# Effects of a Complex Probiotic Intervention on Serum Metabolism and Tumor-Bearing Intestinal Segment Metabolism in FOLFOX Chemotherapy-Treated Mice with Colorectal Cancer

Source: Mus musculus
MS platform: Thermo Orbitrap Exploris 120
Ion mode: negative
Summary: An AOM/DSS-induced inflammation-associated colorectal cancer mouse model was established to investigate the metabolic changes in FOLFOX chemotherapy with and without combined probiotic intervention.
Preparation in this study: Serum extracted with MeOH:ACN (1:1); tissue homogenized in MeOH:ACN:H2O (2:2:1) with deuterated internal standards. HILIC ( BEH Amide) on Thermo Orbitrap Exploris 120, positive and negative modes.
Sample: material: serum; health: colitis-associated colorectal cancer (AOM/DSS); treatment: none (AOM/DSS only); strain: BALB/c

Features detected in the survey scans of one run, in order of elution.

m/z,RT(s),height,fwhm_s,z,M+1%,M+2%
145.098,181,4.1e4,7,-,-,-
236.970,181,3.6e4,10,-,-,-
171.056,181,3.5e4,6,-,-,-
138.019,181,3.1e4,8,-,-,-
408.910,182,1.7e6,3,1,10,29
646.874,182,1.6e6,3,1,16,30
506.887,182,1.4e6,3,1,13,38
310.933,182,1.2e6,3,1,8,21
686.809,182,1.2e6,3,1,18,55
187.001,182,1.0e6,3,-,-,-
71.014,182,9.5e5,4,-,-,-
588.832,182,9.2e5,5,1,13,45
784.785,182,8.1e5,3,1,23,53
410.001,182,6.4e5,3,1,12,19
142.975,182,6.1e5,3,-,-,-
114.980,182,4.9e5,5,-,-,-
604.864,182,4.9e5,3,1,11,44
744.851,182,4.7e5,3,-,-,-
246.020,182,4.6e5,4,1,10,-
507.979,182,4.5e5,3,-,-,-
434.947,182,4.0e5,3,-,-,-
882.762,182,3.9e5,3,-,-,-
159.965,182,3.5e5,4,-,-,-
337.053,182,3.4e5,4,-,-,-
158.969,182,3.2e5,5,-,-,-
336.970,182,3.1e5,3,-,-,-
884.757,182,2.9e5,3,-,-,-
454.917,182,2.6e5,3,-,-,-
648.849,182,2.5e5,5,-,-,-
238.092,182,2.1e5,4,-,-,-
253.092,182,2.1e5,4,-,-,-
312.024,182,2.1e5,3,-,-,-
353.208,182,2.0e5,5,-,-,-
510.933,182,1.9e5,4,-,-,-
982.729,182,1.9e5,3,-,-,-
238.993,182,1.9e5,3,-,-,-
980.738,182,1.9e5,3,-,-,-
228.063,182,1.8e5,3,-,-,-
532.923,182,1.8e5,3,-,-,-
842.827,182,1.8e5,2,-,-,-
605.955,182,1.7e5,3,-,-,-
212.956,182,1.7e5,5,-,-,-
550.875,182,1.6e5,4,1,40,49
436.905,182,1.5e5,3,-,-,-
650.847,182,1.5e5,4,-,-,-
391.151,182,1.5e5,3,-,-,-
147.946,182,1.4e5,5,-,-,-
452.900,182,1.3e5,3,-,-,-
172.985,182,1.3e5,3,-,-,-
886.735,182,1.3e5,3,-,-,-
509.977,182,1.3e5,3,-,-,-
277.032,182,1.3e5,3,-,-,-
338.928,182,1.3e5,3,-,-,-
217.011,182,1.2e5,5,-,-,-
742.775,182,1.1e5,4,-,-,-
630.900,182,1.1e5,3,-,-,-
381.240,182,1.1e5,3,-,-,-
356.939,182,1.1e5,3,-,-,-
377.209,182,1.1e5,5,-,-,-
265.074,182,1.1e5,4,-,-,-
453.896,182,1.0e5,3,-,-,-
396.979,182,9.1e4,5,-,-,-
494.955,182,8.9e4,4,-,-,-
435.030,182,8.8e4,3,-,-,-
436.945,182,8.8e4,3,-,-,-
495.304,182,8.8e4,3,-,-,-
188.999,182,8.2e4,3,-,-,-
97.977,182,8.1e4,3,-,-,-
824.721,182,7.9e4,4,-,-,-
209.066,182,7.9e4,3,-,-,-
608.909,182,7.3e4,5,-,-,-
592.831,182,7.2e4,3,-,-,-
510.883,182,7.2e4,3,-,-,-
168.990,182,6.7e4,4,-,-,-
355.918,182,6.6e4,4,-,-,-
201.016,182,6.5e4,5,-,-,-
737.788,182,6.4e4,3,-,-,-
842.751,182,6.3e4,3,-,-,-
215.014,182,6.2e4,8,-,-,-
744.775,182,5.9e4,4,-,-,-
202.938,182,5.8e4,3,-,-,-
103.956,182,5.5e4,4,-,-,-
338.968,182,5.2e4,3,-,-,-
144.973,182,5.1e4,3,-,-,-
855.734,182,5.0e4,3,-,-,-
220.178,182,4.1e4,10,-,-,-
566.899,182,3.7e4,5,-,-,-
392.879,183,8.1e5,5,1,9,30
407.986,183,7.3e5,3,-,-,-
505.963,183,7.0e5,3,-,-,-
294.902,183,5.9e5,5,-,-,-
490.856,183,5.3e5,5,1,12,35
267.074,183,5.2e5,3,-,-,-
603.939,183,3.6e5,3,-,-,-
221.030,183,3.5e5,3,-,-,-
119.017,183,3.4e5,5,-,-,-
128.071,183,3.3e5,3,-,-,-
684.884,183,3.1e5,3,-,-,-
714.895,183,2.9e5,2,-,-,-
242.043,183,2.7e5,3,-,-,-
249.025,183,2.2e5,4,-,-,-
310.009,183,2.2e5,3,-,-,-
137.996,183,1.8e5,5,-,-,-
196.058,183,1.5e5,3,-,-,-
409.984,183,1.4e5,3,-,-,-
296.900,183,1.3e5,5,-,-,-
644.798,183,1.3e5,5,-,-,-
99.008,183,1.3e5,5,-,-,-
984.712,183,1.2e5,3,-,-,-
741.850,183,1.1e5,2,-,-,-
463.952,183,1.0e5,3,-,-,-
561.929,183,1.0e5,3,-,-,-
267.089,183,9.5e4,5,-,-,-
840.751,183,9.5e4,3,-,-,-
379.225,183,9.3e4,5,-,-,-
788.763,183,9.2e4,4,-,-,-
643.873,183,6.7e4,3,-,-,-
505.134,183,6.3e4,3,-,-,-
223.027,183,6.1e4,5,-,-,-
287.051,183,6.0e4,3,-,-,-
922.697,183,5.8e4,3,-,-,-
242.102,183,5.7e4,3,-,-,-
365.975,183,5.7e4,3,-,-,-
171.006,183,5.5e4,3,-,-,-
415.305,183,4.9e4,14,-,-,-
924.688,183,4.0e4,3,-,-,-
509.862,183,3.8e4,7,-,-,-
468.922,183,3.1e4,10,-,-,-
113.035,183,3.0e4,8,-,-,-
294.118,183,1.2e6,4,1,11,-
188.082,183,3.9e5,5,-,-,-
215.007,183,2.5e5,4,-,-,-
235.120,183,1.2e5,5,-,-,-
292.103,183,1.0e5,3,-,-,-
203.093,183,9.3e4,5,-,-,-
670.835,183,6.3e4,6,-,-,-
154.062,183,6.1e4,6,-,-,-
106.041,183,5.0e4,8,-,-,-
545.898,183,5.0e4,3,-,-,-
137.047,183,3.6e4,5,-,-,-
189.975,184,1.1e5,4,-,-,-
380.256,184,5.6e4,12,-,-,-
726.744,184,5.3e4,7,-,-,-
689.782,184,5.2e4,7,-,-,-
450.844,184,4.4e4,5,-,-,-
728.741,184,4.3e4,4,-,-,-
146.024,184,3.3e4,4,-,-,-
350.868,185,1.6e5,8,-,-,-
546.822,185,9.2e4,8,-,-,-
135.029,185,8.8e4,10,-,-,-
252.892,185,8.4e4,9,-,-,-
154.036,185,8.2e4,9,-,-,-
195.050,185,5.1e4,12,-,-,-
117.954,185,4.8e4,4,-,-,-
174.992,185,4.7e4,12,-,-,-
366.108,185,4.5e4,3,-,-,-
548.820,185,4.3e4,8,-,-,-
160.061,185,2.7e4,5,-,-,-
155.021,185,2.6e4,3,-,-,-
118.992,185,2.4e4,5,-,-,-
123.902,186,1.5e5,6,-,-,-
448.845,186,1.3e5,7,-,-,-
236.860,186,1.1e5,7,-,-,-
334.837,186,1.0e5,6,-,-,-
530.791,186,6.3e4,5,-,-,-
132.867,186,6.3e4,6,-,-,-
628.768,186,6.0e4,4,-,-,-
112.988,186,4.5e4,12,-,-,-
103.003,186,4.5e4,12,-,-,-
139.051,186,4.3e4,4,-,-,-
688.787,186,3.8e4,3,-,-,-
336.835,186,3.0e4,5,-,-,-
492.834,186,2.3e4,4,-,-,-
116.035,186,4.6e5,3,1,5,-
215.032,186,1.3e5,9,-,-,-
432.814,186,7.7e4,5,-,-,-
217.029,186,4.3e4,9,-,-,-
158.045,186,4.3e4,6,-,-,-
133.014,186,4.2e4,10,-,-,-
493.830,186,3.9e4,6,-,-,-
238.858,186,2.8e4,5,-,-,-
255.215,186,2.8e4,9,-,-,-
162.939,187,4.8e5,8,-,-,-
296.098,187,9.7e4,4,-,-,-
376.905,187,5.6e4,11,-,-,-
591.808,187,4.8e4,9,-,-,-
216.986,187,4.1e4,4,-,-,-
395.853,187,3.6e4,8,-,-,-
612.794,187,2.9e4,5,-,-,-
353.843,187,2.6e4,5,-,-,-
514.817,187,2.4e4,4,-,-,-
572.859,188,5.6e4,11,-,-,-
474.882,188,5.4e4,9,-,-,-
432.872,188,3.9e4,8,-,-,-
530.848,188,3.7e4,7,-,-,-
164.938,188,3.5e4,9,-,-,-
495.268,188,3.3e4,5,-,-,-
628.824,188,3.0e4,6,-,-,-
575.834,188,2.9e4,7,-,-,-
451.820,188,2.2e4,5,-,-,-
